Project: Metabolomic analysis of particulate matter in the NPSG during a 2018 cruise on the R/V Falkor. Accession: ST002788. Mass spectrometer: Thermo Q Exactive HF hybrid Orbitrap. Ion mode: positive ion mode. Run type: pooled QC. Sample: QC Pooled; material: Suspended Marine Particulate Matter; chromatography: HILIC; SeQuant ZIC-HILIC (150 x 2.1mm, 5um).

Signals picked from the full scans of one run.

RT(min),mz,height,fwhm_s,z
16.52,228.123,4.1e4,55,-
16.52,160.097,3.5e4,14,-
16.52,318.112,3.4e4,9,-
16.52,318.228,3.1e4,6,-
16.53,95.050,7.7e4,4,-
16.53,292.139,3.9e4,45,-
16.53,316.176,3.9e4,49,-
16.53,126.103,3.4e4,9,-
16.53,210.113,3.2e4,7,-
16.53,360.238,3.2e4,38,-
16.53,83.086,3.2e4,36,-
16.53,284.295,3.0e4,6,-
16.53,397.972,2.9e4,7,-
16.55,249.185,4.4e4,204,-
16.55,313.144,4.2e4,150,-
16.55,220.155,3.1e4,7,-
16.56,165.064,7.4e4,15,-
16.56,184.105,3.7e4,9,-
16.56,327.180,3.5e4,10,-
16.56,410.239,2.9e4,34,-
16.58,173.117,3.3e4,11,-
16.61,264.181,3.7e4,5,-
16.61,232.191,3.4e4,39,-
16.61,134.999,3.3e4,17,-
16.61,325.202,3.1e4,16,-
16.62,337.205,3.4e4,9,-
16.62,108.081,3.3e4,34,-
16.64,396.970,5.9e4,293,-
16.64,352.980,5.5e4,207,-
16.64,297.170,4.3e4,54,-
16.64,147.117,4.0e4,115,-
16.64,225.149,3.3e4,46,-
16.64,167.143,3.2e4,34,-
16.66,143.107,4.3e4,149,-
16.66,241.004,3.5e4,6,-
16.66,177.091,3.3e4,45,-
16.66,160.097,3.1e4,6,-
16.67,311.185,3.6e4,39,-
16.67,236.149,3.2e4,16,-
16.69,95.050,8.0e4,30,-
16.69,85.065,4.1e4,90,-
16.69,232.119,3.6e4,25,-
16.69,140.067,3.0e4,14,-
16.69,107.050,2.9e4,19,-
16.70,167.154,4.0e4,51,-
16.70,165.128,3.9e4,116,-
16.70,112.087,3.4e4,6,-
16.70,501.914,3.2e4,11,-
16.72,212.986,3.4e4,37,-
16.73,256.264,4.0e4,104,-
16.73,175.112,3.3e4,12,-
16.76,185.154,3.3e4,24,-
16.76,117.103,3.1e4,12,-
16.76,214.144,2.9e4,11,-
16.79,144.052,4.8e4,319,-
16.79,137.133,3.1e4,14,-
16.79,303.959,2.9e4,15,-
16.81,91.543,4.9e4,151,-
16.81,244.191,4.2e4,48,-
16.81,173.117,4.0e4,16,-
16.81,418.244,3.6e4,19,-
16.81,360.202,3.0e4,16,-
16.84,149.133,3.4e4,11,-
16.84,228.232,3.0e4,22,-
16.85,207.102,3.2e4,19,-
16.87,90.056,3.6e4,19,-
16.87,202.108,3.1e4,6,-
16.87,239.964,3.0e4,6,-
16.88,290.269,3.2e4,16,-
16.88,165.114,3.2e4,6,-
16.90,498.951,3.2e4,21,-
16.90,325.202,3.1e4,5,-
16.90,261.133,3.1e4,6,-
16.90,106.038,3.0e4,28,-
16.91,142.048,3.9e4,21,-
16.91,348.238,3.8e4,21,-
16.91,152.128,3.4e4,15,-
16.91,222.149,3.3e4,10,-
16.91,167.143,3.2e4,4,-
16.95,196.097,3.5e4,9,-
16.95,136.076,3.4e4,14,-
16.95,360.202,2.9e4,12,-
16.96,231.123,3.2e4,66,-
16.98,154.123,3.3e4,27,-
16.99,130.098,3.3e4,28,-
17.01,115.557,4.0e4,7,-
17.01,126.103,3.5e4,10,-
17.01,179.054,3.4e4,13,-
17.02,143.067,3.0e4,5,-
17.05,242.020,4.6e4,189,-
17.05,220.920,3.8e4,18,-
17.05,122.689,3.1e4,25,-
17.05,140.067,2.9e4,9,-
17.05,277.199,2.9e4,7,-
17.07,128.107,3.2e4,11,-
17.07,315.181,3.2e4,20,-
17.08,436.254,4.6e4,20,-
17.08,119.069,3.8e4,50,-
17.08,308.207,3.7e4,6,-
17.08,241.155,3.3e4,27,-
17.08,220.118,3.2e4,30,-
17.08,292.139,3.1e4,10,-
17.10,228.131,4.0e4,20,-
17.10,102.536,3.5e4,8,-
17.10,264.181,3.4e4,35,-
17.10,253.180,3.2e4,16,-
17.10,374.217,3.1e4,5,-
17.10,167.143,3.0e4,10,-
17.11,229.107,3.5e4,23,-
17.11,198.149,3.4e4,20,-
17.11,232.119,3.3e4,18,-
17.11,297.170,3.3e4,21,-
17.13,149.133,3.7e4,20,-
17.13,152.082,3.4e4,24,-
17.13,360.238,3.1e4,7,-
17.17,383.400,3.1e4,11,-
17.19,105.954,4.1e4,60,-
17.19,259.118,3.2e4,23,-
17.21,350.181,3.2e4,7,-
17.25,266.160,3.2e4,20,-
17.27,158.027,1.3e5,61,-
17.27,152.128,4.6e4,27,-
17.27,83.050,4.0e4,22,-
17.27,89.060,3.9e4,35,-
17.27,191.107,3.1e4,16,-
17.27,183.034,3.0e4,46,-
17.28,95.061,2.1e5,11,-
17.28,231.116,2.0e5,27,1
17.28,112.062,1.9e5,6,-
17.28,70.066,1.6e5,23,-
17.28,96.056,1.2e5,6,-
17.28,391.284,1.2e5,116,-
17.28,234.185,9.9e4,5,-
17.28,97.040,7.3e4,17,-
17.28,318.112,6.7e4,28,-
17.28,120.056,6.2e4,10,-
17.28,111.067,6.1e4,11,-
17.28,97.051,6.1e4,7,-
17.28,96.045,6.0e4,48,-
17.28,212.074,5.5e4,16,-
17.28,149.060,5.2e4,408,-
17.28,119.069,5.0e4,134,-
17.28,70.041,4.8e4,12,-
17.28,75.100,4.4e4,220,-
17.28,106.066,4.2e4,12,-
17.28,107.061,3.6e4,6,-
17.30,95.050,8.3e4,13,-
17.30,165.064,6.8e4,12,-
17.30,134.999,4.7e4,199,-
17.30,153.128,4.3e4,192,-
17.30,313.144,3.9e4,129,-
17.30,360.238,3.5e4,10,-
17.30,153.074,3.2e4,42,-
17.31,149.023,2.2e5,704,-
17.31,108.081,4.0e4,37,-
17.31,241.155,3.8e4,20,-
17.31,232.191,3.3e4,9,-
17.31,117.103,3.1e4,12,-
17.31,308.991,3.1e4,14,-
17.31,196.133,3.1e4,6,-
17.31,157.123,2.9e4,7,-
17.33,143.030,1.6e5,174,-
17.33,141.001,8.1e4,38,-
17.33,112.051,5.1e4,243,-
17.33,257.933,4.8e4,19,-
17.33,290.269,3.8e4,24,-
17.33,210.113,3.5e4,51,-
17.33,167.143,3.5e4,6,-
17.34,165.114,3.1e4,24,-
17.34,163.133,3.1e4,29,-
17.36,143.040,3.6e4,37,-
17.36,99.041,3.6e4,63,-
17.36,131.082,3.5e4,91,-
17.36,390.249,3.4e4,25,-
17.36,104.082,3.2e4,32,-
17.37,140.082,6.4e4,130,-
17.37,199.181,4.1e4,128,-
17.37,394.244,3.8e4,65,-
17.37,241.004,3.7e4,44,-
17.37,244.191,3.5e4,12,-
17.37,214.972,3.1e4,6,-
17.39,274.274,4.0e4,103,-
17.39,128.954,3.7e4,35,-
17.39,242.139,3.3e4,12,-
17.39,316.176,3.2e4,30,-
17.39,126.103,3.0e4,9,-
17.40,136.076,4.6e4,45,-
17.40,225.149,4.1e4,13,-
17.40,360.202,3.6e4,17,-
17.40,279.159,3.5e4,43,-
17.40,294.155,3.4e4,13,-
17.40,436.254,3.2e4,83,-
17.40,448.254,3.1e4,11,-
17.43,299.149,3.8e4,19,-
17.43,212.986,3.6e4,16,-
17.43,167.143,3.4e4,17,-
17.43,73.077,3.3e4,35,-
17.43,128.082,2.9e4,5,-
17.45,152.082,3.9e4,47,-
17.45,135.067,3.6e4,15,-
